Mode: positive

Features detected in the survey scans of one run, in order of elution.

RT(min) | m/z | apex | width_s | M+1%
5.01 | 510.190 | 6.8e1 | 3 | -
5.03 | 638.135 | 4.4e1 | 3 | -
5.03 | 158.002 | 3.6e1 | 12 | -
5.03 | 141.961 | 3.5e1 | 24 | -
5.03 | 795.345 | 2.3e1 | 3 | 78
5.04 | 596.229 | 6.2e1 | 2 | -
5.04 | 701.128 | 4.1e1 | 4 | -
5.04 | 738.059 | 3.7e1 | 3 | -
5.05 | 493.103 | 4.5e1 | 3 | -
5.06 | 579.112 | 2.2e1 | 3 | -
5.06 | 112.015 | 1.5e1 | 3 | -
5.10 | 401.138 | 2.2e1 | 5 | -
5.11 | 307.090 | 3.1e1 | 4 | -
5.12 | 569.145 | 6.2e1 | 3 | -
5.12 | 553.217 | 3.7e1 | 3 | -
5.16 | 186.957 | 3.5e1 | 6 | -
5.17 | 128.952 | 4.2e1 | 26 | -
5.17 | 610.254 | 1.5e1 | 3 | -
5.18 | 336.163 | 5.3e1 | 3 | -
5.18 | 655.151 | 3.7e1 | 7 | -
5.18 | 158.006 | 3.7e1 | 6 | -
5.18 | 640.139 | 3.0e1 | 4 | -
5.19 | 433.090 | 4.1e1 | 3 | -
5.19 | 111.986 | 1.8e1 | 9 | -
5.20 | 503.154 | 6.1e1 | 3 | -
5.21 | 757.143 | 2.4e1 | 4 | -
5.21 | 550.200 | 2.4e1 | 6 | -
5.22 | 191.141 | 4.6e1 | 3 | -
5.23 | 416.239 | 3.5e1 | 3 | -
5.23 | 393.174 | 3.5e1 | 3 | -
5.23 | 797.244 | 1.9e1 | 4 | -
5.23 | 401.134 | 5.2e1 | 4 | -
5.23 | 778.210 | 3.4e1 | 3 | -
5.23 | 402.145 | 2.4e1 | 2 | -
5.24 | 105.038 | 2.7e1 | 4 | -
5.26 | 891.102 | 9.1e1 | 2 | -
5.28 | 1351.198 | 6.5e1 | 2 | 71
5.28 | 741.139 | 3.1e1 | 5 | 32
5.29 | 546.014 | 2.1e1 | 3 | -
5.29 | 636.007 | 1.9e1 | 3 | -
